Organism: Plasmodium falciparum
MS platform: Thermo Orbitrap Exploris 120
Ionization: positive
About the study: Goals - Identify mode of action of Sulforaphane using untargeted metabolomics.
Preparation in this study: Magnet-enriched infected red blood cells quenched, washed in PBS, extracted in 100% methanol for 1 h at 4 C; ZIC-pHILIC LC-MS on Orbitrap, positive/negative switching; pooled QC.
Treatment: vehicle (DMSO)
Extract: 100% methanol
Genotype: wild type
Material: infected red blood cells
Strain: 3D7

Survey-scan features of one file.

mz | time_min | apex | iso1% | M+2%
131.118 | 8.45 | 1.2e6 | - | -
239.065 | 8.45 | 1.0e6 | - | -
976.388 | 8.45 | 8.0e5 | - | -
243.101 | 8.45 | 4.0e5 | - | -
1033.102 | 8.47 | 2.2e6 | - | -
239.155 | 8.47 | 1.2e6 | - | -
239.218 | 8.47 | 5.7e5 | - | -
239.149 | 8.48 | 9.4e5 | - | -
719.297 | 8.50 | 7.9e5 | - | -
239.076 | 8.51 | 2.3e6 | - | -
738.289 | 8.51 | 8.0e5 | - | -
285.167 | 8.51 | 5.6e5 | - | -
119.302 | 8.51 | 5.0e5 | - | -
239.016 | 8.51 | 4.8e5 | - | -
239.176 | 8.51 | 4.7e5 | - | -
239.171 | 8.51 | 4.4e5 | - | -
261.145 | 8.53 | 7.4e5 | - | -
760.648 | 8.54 | 8.1e5 | - | -
507.187 | 8.54 | 4.5e5 | - | -
698.255 | 8.54 | 4.4e5 | - | -
848.397 | 8.54 | 4.0e5 | - | -
499.244 | 8.54 | 3.8e5 | - | -
687.200 | 8.54 | 2.7e5 | - | -
328.190 | 8.56 | 1.0e6 | - | -
166.089 | 8.56 | 7.5e5 | - | -
297.159 | 8.56 | 3.3e5 | - | -
75.502 | 8.57 | 2.8e6 | - | -
356.185 | 8.57 | 8.7e5 | - | -
453.193 | 8.57 | 3.0e5 | - | -
689.295 | 8.59 | 5.0e5 | - | -
102.128 | 8.60 | 8.5e5 | - | -
354.079 | 8.60 | 7.3e5 | - | -
904.776 | 8.60 | 5.9e5 | - | -
195.123 | 8.60 | 3.6e5 | - | -
760.221 | 8.60 | 2.7e5 | - | -
584.439 | 8.62 | 1.2e6 | 42 | -
758.222 | 8.62 | 5.1e5 | - | -
760.759 | 8.62 | 4.5e5 | - | -
975.385 | 8.63 | 1.5e6 | - | -
855.601 | 8.63 | 4.8e5 | - | -
739.282 | 8.63 | 3.6e5 | - | -
726.288 | 8.63 | 3.3e5 | - | -
760.982 | 8.63 | 2.6e5 | - | -
360.180 | 8.63 | 2.2e5 | - | -
212.088 | 8.65 | 8.0e5 | - | -
289.158 | 8.65 | 5.2e5 | - | -
358.270 | 8.65 | 4.1e5 | - | -
133.099 | 8.65 | 3.8e5 | - | -
926.391 | 8.65 | 3.5e5 | - | -
518.238 | 8.65 | 3.4e5 | - | -
124.087 | 8.65 | 2.9e5 | - | -
599.402 | 8.66 | 1.7e6 | - | -
213.095 | 8.66 | 5.1e5 | - | -
229.182 | 8.66 | 3.5e5 | - | -
789.620 | 8.66 | 3.3e5 | - | -
227.168 | 8.66 | 3.2e5 | - | -
472.376 | 8.66 | 2.8e5 | - | -
644.362 | 8.66 | 2.7e5 | - | -
737.286 | 8.68 | 2.4e6 | - | -
622.287 | 8.68 | 1.1e6 | - | -
385.191 | 8.68 | 1.1e6 | - | -
413.288 | 8.68 | 9.7e5 | - | -
810.606 | 8.68 | 6.4e5 | 54 | -
948.374 | 8.68 | 5.5e5 | 40 | -
145.097 | 8.68 | 4.5e5 | - | -
538.119 | 8.68 | 4.1e5 | - | -
207.124 | 8.68 | 3.8e5 | - | -
230.248 | 8.68 | 3.7e5 | - | -
465.213 | 8.68 | 3.1e5 | - | -
455.250 | 8.68 | 2.8e5 | - | -
463.219 | 8.68 | 2.8e5 | - | -
146.081 | 8.68 | 2.3e5 | - | -
760.535 | 8.70 | 1.2e6 | - | -
462.349 | 8.70 | 9.1e5 | - | -
514.313 | 8.70 | 6.4e5 | - | -
515.161 | 8.70 | 5.3e5 | - | -
784.404 | 8.70 | 5.1e5 | - | -
327.170 | 8.70 | 3.5e5 | - | -
524.395 | 8.70 | 3.1e5 | - | -
759.573 | 8.70 | 3.0e5 | - | -
813.685 | 8.70 | 2.9e5 | - | -
257.149 | 8.70 | 2.8e5 | - | -
262.091 | 8.70 | 2.8e5 | - | -
499.187 | 8.71 | 1.8e6 | 16 | -
815.700 | 8.71 | 6.3e5 | 43 | -
684.382 | 8.71 | 4.8e5 | - | -
786.601 | 8.71 | 4.2e5 | - | -
980.422 | 8.71 | 3.8e5 | - | -
319.169 | 8.71 | 3.1e5 | - | -
760.585 | 8.73 | 1.9e6 | 54 | 16
556.265 | 8.73 | 9.8e5 | 24 | -
453.361 | 8.73 | 8.7e5 | 27 | -
840.434 | 8.73 | 6.0e5 | - | -
612.182 | 8.73 | 5.7e5 | - | -
227.183 | 8.73 | 3.6e5 | - | -
375.239 | 8.73 | 3.4e5 | - | -
472.357 | 8.73 | 3.4e5 | - | -
536.250 | 8.73 | 3.2e5 | - | -
75.502 | 8.74 | 3.2e6 | - | -
261.088 | 8.74 | 2.6e6 | - | -
